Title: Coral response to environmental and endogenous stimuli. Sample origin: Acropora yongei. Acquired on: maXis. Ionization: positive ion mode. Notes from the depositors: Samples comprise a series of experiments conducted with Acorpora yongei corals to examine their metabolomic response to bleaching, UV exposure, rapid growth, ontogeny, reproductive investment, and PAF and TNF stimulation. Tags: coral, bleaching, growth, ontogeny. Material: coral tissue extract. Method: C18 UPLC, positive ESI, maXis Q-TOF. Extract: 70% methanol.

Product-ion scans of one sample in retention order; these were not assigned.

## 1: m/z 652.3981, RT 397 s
184.075 / 100
185.076 / 16
365.204 / 14
387.215 / 18
389.211 / 14
503.204 / 13
518.334 / 15
589.284 / 14
609.292 / 16
649.472 / 13

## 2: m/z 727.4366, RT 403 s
133.086 / 67
173.134 / 87
304.914 / 66
321.901 / 78
360.896 / 70
415.109 / 82
437.206 / 72
485.168 / 84
486.796 / 88
499.168 / 100

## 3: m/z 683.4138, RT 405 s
137.064 / 77
184.073 / 74
221.118 / 67
261.224 / 69
291.236 / 62
335.129 / 100
372.165 / 60
373.228 / 81
411.188 / 63
419.186 / 61

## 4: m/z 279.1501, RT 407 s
112.995 / 11
118.939 / 15
121.029 / 19
124.998 / 11
133.088 / 11
134.091 / 13
149.025 / 100
184.069 / 26
185.091 / 10
198.947 / 10

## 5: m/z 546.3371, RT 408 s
104.107 / 38
146.982 / 23
292.985 / 10
341.306 / 18
353.184 / 10
363.290 / 11
443.295 / 11
487.280 / 100
488.288 / 46
489.282 / 11

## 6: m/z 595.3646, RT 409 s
177.106 / 30
179.076 / 29
181.084 / 24
184.073 / 100
249.182 / 25
317.118 / 50
324.904 / 25
332.270 / 29
411.287 / 26
468.228 / 27

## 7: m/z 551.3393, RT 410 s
104.108 / 53
107.969 / 54
137.046 / 48
184.072 / 100
369.667 / 57
371.663 / 54
418.311 / 53
447.238 / 56
452.806 / 60
477.319 / 47

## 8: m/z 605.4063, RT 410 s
104.108 / 40
184.075 / 100
220.985 / 46
252.896 / 40
262.917 / 40
297.066 / 49
336.922 / 42
340.145 / 41
423.238 / 47
544.287 / 41

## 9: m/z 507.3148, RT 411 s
165.091 / 84
168.082 / 71
175.101 / 72
243.115 / 71
248.093 / 74
271.117 / 74
432.848 / 91
445.267 / 85
447.343 / 81
475.255 / 100

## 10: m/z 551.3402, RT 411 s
115.092 / 89
123.081 / 80
158.966 / 69
194.944 / 63
298.914 / 79
350.909 / 65
383.749 / 82
389.160 / 68
401.194 / 69
408.989 / 100

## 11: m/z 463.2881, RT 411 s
124.085 / 81
156.086 / 89
158.963 / 84
197.081 / 69
236.921 / 92
238.117 / 100
253.057 / 79
257.065 / 76
318.169 / 100
394.304 / 71

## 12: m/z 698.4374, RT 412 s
184.073 / 100
302.133 / 13
356.918 / 11
398.885 / 11
402.838 / 14
407.212 / 13
419.181 / 29
440.152 / 14
634.968 / 12
698.447 / 18

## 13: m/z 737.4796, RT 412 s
107.966 / 63
184.073 / 100
221.142 / 56
262.918 / 56
378.926 / 62
401.929 / 50
456.310 / 58
475.285 / 45
504.875 / 44
550.820 / 51

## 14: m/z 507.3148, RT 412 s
126.968 / 81
168.077 / 77
176.071 / 81
220.937 / 77
262.103 / 79
301.154 / 100
345.210 / 84
391.175 / 81
402.658 / 91
488.843 / 88

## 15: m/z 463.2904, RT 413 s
107.085 / 63
153.136 / 57
184.073 / 100
194.936 / 89
199.095 / 57
243.116 / 51
256.909 / 60
327.163 / 57
362.235 / 56
404.922 / 52

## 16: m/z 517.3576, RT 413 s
137.099 / 100
245.036 / 83
261.073 / 83
289.154 / 91
303.099 / 75
431.304 / 80
457.182 / 70
463.347 / 94
483.280 / 84
514.291 / 80

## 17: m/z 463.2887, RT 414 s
104.108 / 37
110.979 / 32
112.988 / 25
207.135 / 24
239.058 / 24
284.117 / 24
292.916 / 27
294.310 / 100
312.324 / 24
316.949 / 33

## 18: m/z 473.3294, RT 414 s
95.085 / 100
107.964 / 97
119.085 / 81
200.950 / 89
219.095 / 98
223.028 / 86
298.869 / 80
309.045 / 86
312.202 / 73
413.262 / 75

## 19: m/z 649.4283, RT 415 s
158.966 / 25
184.074 / 100
185.077 / 25
194.092 / 26
243.941 / 33
253.292 / 27
262.960 / 24
295.151 / 26
377.146 / 24
647.298 / 27

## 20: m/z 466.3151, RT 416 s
98.101 / 14
155.016 / 16
256.090 / 12
294.315 / 100
295.319 / 52
312.328 / 45
389.238 / 13
392.292 / 14
463.288 / 35
464.316 / 12

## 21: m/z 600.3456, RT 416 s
104.107 / 25
168.959 / 17
193.128 / 20
197.120 / 16
243.935 / 16
395.198 / 21
473.298 / 100
474.301 / 28
532.372 / 67
533.401 / 20

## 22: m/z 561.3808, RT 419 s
114.078 / 100
220.939 / 99
243.929 / 84
324.893 / 86
333.152 / 74
361.270 / 83
363.122 / 80
391.145 / 77
437.147 / 91
516.392 / 89

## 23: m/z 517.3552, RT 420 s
116.113 / 100
123.948 / 57
175.953 / 82
253.086 / 72
269.108 / 64
363.282 / 60
406.201 / 58
459.262 / 60
479.321 / 58
497.138 / 58

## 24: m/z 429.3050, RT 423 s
125.094 / 82
158.969 / 100
222.957 / 76
244.881 / 83
248.912 / 82
340.251 / 76
359.223 / 71
369.216 / 99
371.226 / 82
413.266 / 74

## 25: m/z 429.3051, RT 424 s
139.068 / 37
191.054 / 41
223.064 / 33
226.951 / 100
311.296 / 39
369.208 / 46
389.266 / 43
392.335 / 41
410.427 / 36
427.342 / 38

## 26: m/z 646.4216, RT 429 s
184.074 / 100
186.073 / 9
226.955 / 16
236.940 / 10
434.327 / 9
463.332 / 16
473.292 / 10
587.329 / 42
588.333 / 18
646.422 / 20

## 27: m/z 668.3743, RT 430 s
123.081 / 22
158.965 / 32
184.074 / 100
185.072 / 32
379.333 / 21
451.264 / 52
485.368 / 25
495.276 / 30
665.494 / 33
666.378 / 22

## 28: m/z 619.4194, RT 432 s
184.070 / 100
237.145 / 29
262.908 / 36
278.894 / 39
278.903 / 30
374.938 / 27
422.263 / 31
459.299 / 36
526.348 / 27
559.457 / 29

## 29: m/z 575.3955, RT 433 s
226.977 / 88
319.288 / 78
320.919 / 100
330.907 / 83
346.171 / 80
397.217 / 91
421.335 / 78
447.316 / 80
470.261 / 93
544.839 / 86

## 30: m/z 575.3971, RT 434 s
90.976 / 90
120.986 / 77
171.137 / 98
175.956 / 94
220.938 / 76
252.839 / 79
304.902 / 79
346.950 / 100
403.334 / 77
463.292 / 85

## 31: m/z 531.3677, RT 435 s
104.106 / 63
119.087 / 60
163.036 / 60
247.194 / 59
262.923 / 82
291.015 / 72
330.831 / 70
356.298 / 59
435.232 / 60
473.292 / 100

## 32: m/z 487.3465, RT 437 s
126.892 / 67
158.961 / 68
167.107 / 82
175.035 / 67
184.074 / 70
200.951 / 92
221.213 / 77
362.175 / 86
364.785 / 100
485.330 / 79

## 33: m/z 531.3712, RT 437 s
116.057 / 100
140.067 / 95
185.080 / 95
194.936 / 74
248.909 / 75
256.909 / 75
412.243 / 82
477.322 / 85
501.353 / 93
529.192 / 92

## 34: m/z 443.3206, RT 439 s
135.008 / 90
158.963 / 73
179.060 / 78
184.074 / 87
222.161 / 88
261.124 / 75
301.138 / 91
341.349 / 100
401.206 / 81
410.201 / 75

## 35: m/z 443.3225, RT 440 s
125.058 / 86
169.016 / 70
184.075 / 80
201.162 / 81
220.934 / 80
223.939 / 73
226.013 / 70
239.231 / 80
257.034 / 100
315.125 / 73

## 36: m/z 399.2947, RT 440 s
109.103 / 77
128.952 / 46
136.085 / 94
176.040 / 81
184.071 / 100
194.939 / 68
204.102 / 67
255.215 / 77
287.123 / 73
395.808 / 69

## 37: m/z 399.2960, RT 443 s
151.966 / 55
175.109 / 48
194.935 / 96
213.165 / 46
255.203 / 51
287.141 / 100
301.107 / 72
341.203 / 61
384.268 / 90
397.131 / 48

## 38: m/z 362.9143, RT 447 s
149.032 / 48
158.963 / 100
179.105 / 54
195.094 / 55
226.952 / 72
267.270 / 50
302.016 / 61
319.150 / 56
323.234 / 50
345.251 / 50

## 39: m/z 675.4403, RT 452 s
100.960 / 11
124.998 / 11
184.075 / 100
200.950 / 16
220.932 / 15
226.954 / 19
265.958 / 10
398.902 / 10
493.794 / 11
495.795 / 11

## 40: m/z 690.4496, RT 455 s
184.074 / 100
288.925 / 14
294.933 / 14
330.909 / 14
336.926 / 15
392.315 / 17
398.910 / 18
408.708 / 15
415.913 / 17
657.951 / 16

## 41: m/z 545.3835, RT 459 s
194.936 / 77
270.979 / 89
277.140 / 69
312.878 / 68
412.110 / 78
432.918 / 100
458.844 / 94
479.253 / 94
499.307 / 69
509.276 / 63

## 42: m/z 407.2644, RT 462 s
124.998 / 68
149.023 / 79
184.072 / 69
188.923 / 80
209.126 / 68
244.922 / 75
275.304 / 78
295.159 / 100
296.165 / 69
303.089 / 89

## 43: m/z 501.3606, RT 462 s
158.960 / 94
182.093 / 100
226.952 / 100
279.208 / 98
285.142 / 84
298.894 / 84
401.226 / 90
408.205 / 88
439.256 / 82
445.325 / 88

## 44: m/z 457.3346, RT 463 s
231.043 / 75
238.944 / 46
253.140 / 46
261.129 / 100
269.827 / 71
295.200 / 46
313.209 / 61
331.212 / 48
374.213 / 49
455.310 / 48

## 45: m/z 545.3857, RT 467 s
198.997 / 88
263.164 / 84
265.102 / 100
265.190 / 81
373.300 / 81
382.873 / 84
419.276 / 94
442.872 / 83
449.404 / 81
501.287 / 88

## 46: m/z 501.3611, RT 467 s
90.978 / 74
158.963 / 78
194.953 / 73
201.947 / 65
246.097 / 61
254.917 / 62
298.901 / 61
347.254 / 100
373.215 / 92
395.819 / 92

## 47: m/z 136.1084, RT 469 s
91.052 / 20
106.068 / 34
107.071 / 15
118.067 / 18
120.078 / 57
120.857 / 16
121.089 / 100
122.093 / 18
134.098 / 20
136.109 / 36

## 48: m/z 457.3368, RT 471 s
118.002 / 100
189.142 / 82
220.105 / 87
268.182 / 87
339.294 / 78
344.874 / 85
371.295 / 92
380.249 / 83
395.345 / 68
441.311 / 83

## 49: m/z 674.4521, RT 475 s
184.072 / 100
185.076 / 15
194.936 / 13
195.938 / 13
320.859 / 15
336.925 / 18
390.260 / 14
455.334 / 14
628.252 / 13
672.940 / 13

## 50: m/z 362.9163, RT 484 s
89.965 / 30
158.964 / 100
161.134 / 31
179.144 / 51
180.148 / 27
224.922 / 28
277.183 / 30
296.226 / 32
307.151 / 27
361.234 / 67

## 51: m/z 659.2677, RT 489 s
181.082 / 77
226.947 / 91
247.204 / 77
265.971 / 88
267.121 / 96
373.127 / 77
405.893 / 100
463.302 / 80
545.352 / 94
599.445 / 88

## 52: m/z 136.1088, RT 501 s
49.012 / 12
59.960 / 10
91.040 / 8
94.069 / 8
106.064 / 9
108.078 / 12
120.080 / 20
121.088 / 100
122.090 / 15
134.096 / 18

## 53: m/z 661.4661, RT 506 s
197.107 / 82
271.127 / 100
277.137 / 90
301.149 / 95
302.224 / 98
304.192 / 92
305.251 / 78
342.885 / 85
350.876 / 88
491.294 / 87

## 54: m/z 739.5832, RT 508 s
158.967 / 17
184.069 / 9
226.951 / 17
316.886 / 9
336.137 / 10
381.296 / 100
383.309 / 18
398.902 / 16
471.255 / 10
553.463 / 11

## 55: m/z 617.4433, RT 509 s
189.131 / 64
199.095 / 62
208.950 / 100
262.915 / 95
305.202 / 82
340.357 / 68
343.128 / 70
374.280 / 64
413.007 / 66
413.327 / 70

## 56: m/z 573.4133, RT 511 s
161.063 / 99
163.037 / 97
233.117 / 69
238.929 / 94
304.904 / 88
332.053 / 94
368.207 / 72
392.339 / 100
410.823 / 83
504.389 / 74

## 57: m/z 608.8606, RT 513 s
108.093 / 15
158.966 / 14
158.983 / 13
200.951 / 100
201.955 / 14
273.172 / 13
308.902 / 14
362.258 / 14
471.155 / 13
491.386 / 15

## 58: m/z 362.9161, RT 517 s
121.028 / 26
149.023 / 36
157.105 / 29
158.964 / 100
182.085 / 28
226.949 / 75
307.231 / 23
315.234 / 23
345.225 / 28
361.191 / 31

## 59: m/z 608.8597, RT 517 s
143.959 / 17
200.950 / 100
226.950 / 11
243.938 / 11
250.163 / 12
336.932 / 11
337.112 / 15
378.911 / 18
386.256 / 12
475.329 / 11

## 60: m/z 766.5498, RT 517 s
184.074 / 100
185.079 / 26
200.947 / 30
207.064 / 18
226.954 / 48
253.105 / 15
288.922 / 46
394.289 / 15
453.259 / 18
456.277 / 16

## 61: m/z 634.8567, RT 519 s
140.964 / 15
158.963 / 30
226.949 / 100
227.954 / 19
249.160 / 19
291.899 / 15
431.189 / 16
501.354 / 15
530.379 / 15
547.375 / 16

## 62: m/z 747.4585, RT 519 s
200.954 / 19
226.952 / 14
310.931 / 12
336.928 / 32
362.924 / 14
379.927 / 18
385.233 / 100
386.245 / 17
443.999 / 12
524.114 / 11

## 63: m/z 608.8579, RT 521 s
146.986 / 18
200.953 / 100
243.938 / 16
249.138 / 18
253.086 / 22
325.173 / 18
427.861 / 23
476.888 / 22
518.806 / 16
589.381 / 19

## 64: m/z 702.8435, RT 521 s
226.951 / 100
289.141 / 14
294.973 / 17
341.286 / 13
362.849 / 17
362.924 / 36
389.167 / 14
447.346 / 14
650.852 / 13
699.989 / 18

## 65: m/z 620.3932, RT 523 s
135.001 / 30
139.080 / 30
226.952 / 22
232.127 / 23
290.153 / 30
481.972 / 25
502.208 / 24
605.857 / 26
618.548 / 26
620.402 / 100

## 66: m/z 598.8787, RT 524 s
125.023 / 40
177.116 / 41
189.101 / 51
200.948 / 57
226.954 / 100
325.165 / 38
362.913 / 50
394.892 / 40
435.169 / 39
534.276 / 41

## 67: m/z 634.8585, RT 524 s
127.015 / 17
158.966 / 39
218.910 / 15
226.951 / 100
277.106 / 15
310.106 / 15
364.876 / 17
488.887 / 16
556.876 / 24
598.394 / 42

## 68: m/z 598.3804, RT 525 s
135.001 / 69
210.111 / 80
237.127 / 87
270.982 / 70
380.800 / 79
394.885 / 90
521.138 / 92
590.338 / 100
595.384 / 69
596.363 / 77

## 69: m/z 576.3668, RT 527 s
158.964 / 88
214.143 / 45
226.952 / 100
265.964 / 83
311.054 / 55
349.245 / 55
381.928 / 49
505.337 / 50
507.276 / 45
514.360 / 44

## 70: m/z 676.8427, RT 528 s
168.037 / 17
200.950 / 100
226.953 / 28
294.947 / 14
320.867 / 14
336.927 / 57
399.260 / 15
404.921 / 23
405.832 / 16
451.203 / 17

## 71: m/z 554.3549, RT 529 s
188.098 / 46
200.954 / 95
216.927 / 100
280.895 / 51
336.941 / 41
337.939 / 50
353.905 / 45
404.923 / 42
461.379 / 42
552.461 / 43

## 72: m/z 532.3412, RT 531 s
123.044 / 77
174.932 / 83
207.953 / 67
226.955 / 83
262.922 / 65
345.247 / 65
398.903 / 96
521.847 / 65
530.313 / 75
530.371 / 100

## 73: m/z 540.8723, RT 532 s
135.003 / 18
155.101 / 20
200.863 / 24
200.951 / 100
200.983 / 20
226.950 / 34
330.897 / 18
443.361 / 24
465.252 / 22
471.316 / 17

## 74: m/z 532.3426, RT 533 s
137.099 / 56
153.048 / 63
159.964 / 52
178.044 / 68
190.931 / 52
200.949 / 53
213.006 / 59
226.950 / 100
430.946 / 59
465.351 / 55

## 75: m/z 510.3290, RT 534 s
111.122 / 86
193.084 / 100
231.104 / 78
239.018 / 63
250.109 / 86
254.113 / 75
310.931 / 74
349.230 / 78
426.162 / 62
508.567 / 75

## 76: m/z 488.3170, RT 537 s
163.087 / 91
221.135 / 84
226.951 / 72
362.882 / 75
388.892 / 76
419.319 / 84
464.345 / 100
467.812 / 68
485.807 / 69
486.167 / 71

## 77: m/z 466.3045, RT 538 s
223.093 / 37
224.096 / 37
329.242 / 100
330.247 / 36
330.921 / 39
331.131 / 29
362.322 / 28
407.227 / 32
448.344 / 28
464.229 / 27

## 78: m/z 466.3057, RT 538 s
111.078 / 57
226.953 / 56
262.928 / 83
265.953 / 70
277.222 / 61
312.321 / 69
329.246 / 100
330.248 / 65
337.218 / 59
399.195 / 57

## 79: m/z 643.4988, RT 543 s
158.964 / 26
200.949 / 27
226.948 / 36
262.251 / 58
262.285 / 23
263.257 / 36
280.263 / 31
500.481 / 100
518.489 / 67
519.492 / 51

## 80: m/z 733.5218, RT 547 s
200.953 / 57
226.948 / 80
294.939 / 61
379.922 / 50
388.841 / 58
392.318 / 52
393.298 / 100
394.296 / 75
423.896 / 59
503.324 / 50

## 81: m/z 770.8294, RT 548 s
184.072 / 25
185.076 / 35
226.950 / 100
294.933 / 29
362.923 / 72
430.919 / 25
433.338 / 24
451.155 / 22
540.883 / 20
637.804 / 23

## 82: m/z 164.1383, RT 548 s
105.075 / 14
120.081 / 35
132.078 / 12
134.096 / 27
135.103 / 100
136.109 / 25
146.092 / 11
148.111 / 24
149.118 / 18
164.141 / 12

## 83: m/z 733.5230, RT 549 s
200.945 / 15
270.959 / 19
362.926 / 22
379.918 / 15
393.293 / 100
394.299 / 46
395.292 / 17
430.924 / 27
462.870 / 15
592.824 / 15

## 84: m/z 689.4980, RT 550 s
129.991 / 90
158.961 / 84
216.922 / 81
231.064 / 92
280.897 / 85
296.174 / 100
461.327 / 77
471.297 / 81
472.893 / 84
687.467 / 92

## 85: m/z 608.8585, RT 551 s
135.003 / 18
200.951 / 100
200.984 / 14
226.953 / 42
239.156 / 17
268.935 / 16
336.926 / 23
393.302 / 21
471.293 / 20
505.926 / 22

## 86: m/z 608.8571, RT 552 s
123.941 / 11
136.109 / 17
200.951 / 100
226.951 / 25
310.920 / 10
336.926 / 20
363.934 / 10
393.301 / 21
495.350 / 11
542.342 / 11

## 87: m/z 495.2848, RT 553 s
135.001 / 26
158.963 / 78
224.031 / 35
226.950 / 100
242.951 / 34
295.156 / 34
360.322 / 27
429.296 / 38
430.264 / 35
493.212 / 30

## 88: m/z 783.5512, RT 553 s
184.075 / 13
226.948 / 15
270.980 / 11
393.297 / 100
394.302 / 37
413.263 / 51
414.272 / 24
415.280 / 9
430.917 / 13
514.891 / 10

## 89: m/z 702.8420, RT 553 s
158.964 / 18
226.951 / 100
227.953 / 25
261.997 / 11
294.939 / 28
336.112 / 9
362.926 / 22
430.909 / 11
487.324 / 9
699.466 / 9

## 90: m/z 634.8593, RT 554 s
158.964 / 28
226.951 / 100
294.937 / 10
295.946 / 8
341.174 / 8
362.926 / 13
405.267 / 9
552.532 / 10
632.365 / 10
633.148 / 10

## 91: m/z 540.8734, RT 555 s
135.006 / 20
163.070 / 17
184.973 / 17
200.952 / 100
207.956 / 16
241.122 / 19
242.936 / 19
291.913 / 16
405.152 / 16
537.370 / 18

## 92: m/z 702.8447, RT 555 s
158.964 / 18
226.952 / 100
226.986 / 9
227.952 / 9
273.113 / 9
294.943 / 11
362.922 / 50
429.695 / 13
446.322 / 15
543.402 / 9

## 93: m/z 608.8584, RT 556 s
135.002 / 14
137.067 / 14
200.952 / 100
226.951 / 12
277.186 / 13
288.262 / 13
337.917 / 13
389.278 / 14
405.195 / 12
446.895 / 12

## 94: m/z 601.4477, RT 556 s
190.931 / 100
193.107 / 90
226.953 / 98
243.100 / 100
243.938 / 84
434.883 / 83
441.181 / 86
464.312 / 84
498.826 / 88
533.380 / 97

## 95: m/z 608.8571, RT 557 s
91.983 / 12
147.999 / 14
177.087 / 12
200.953 / 100
201.956 / 12
226.954 / 22
268.940 / 13
335.321 / 14
446.896 / 12
541.347 / 12

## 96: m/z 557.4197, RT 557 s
158.961 / 68
200.952 / 90
216.933 / 61
226.947 / 100
264.936 / 49
268.120 / 55
308.140 / 61
451.333 / 52
501.389 / 50
522.306 / 63

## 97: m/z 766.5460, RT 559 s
158.962 / 17
184.074 / 100
226.952 / 55
258.920 / 21
294.945 / 20
336.927 / 17
361.354 / 17
362.924 / 28
393.298 / 49
429.250 / 19

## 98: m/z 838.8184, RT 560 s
193.156 / 18
217.083 / 15
226.950 / 100
288.922 / 16
294.932 / 17
362.927 / 81
430.915 / 92
431.923 / 15
566.807 / 16
767.526 / 17

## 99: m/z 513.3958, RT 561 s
128.959 / 100
158.962 / 91
175.954 / 88
184.883 / 85
223.091 / 87
237.112 / 93
252.878 / 90
262.887 / 82
270.269 / 79
375.310 / 85

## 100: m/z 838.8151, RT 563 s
158.964 / 19
200.947 / 19
226.950 / 63
242.923 / 19
362.926 / 65
430.849 / 21
430.917 / 100
498.831 / 19
498.896 / 41
513.295 / 20
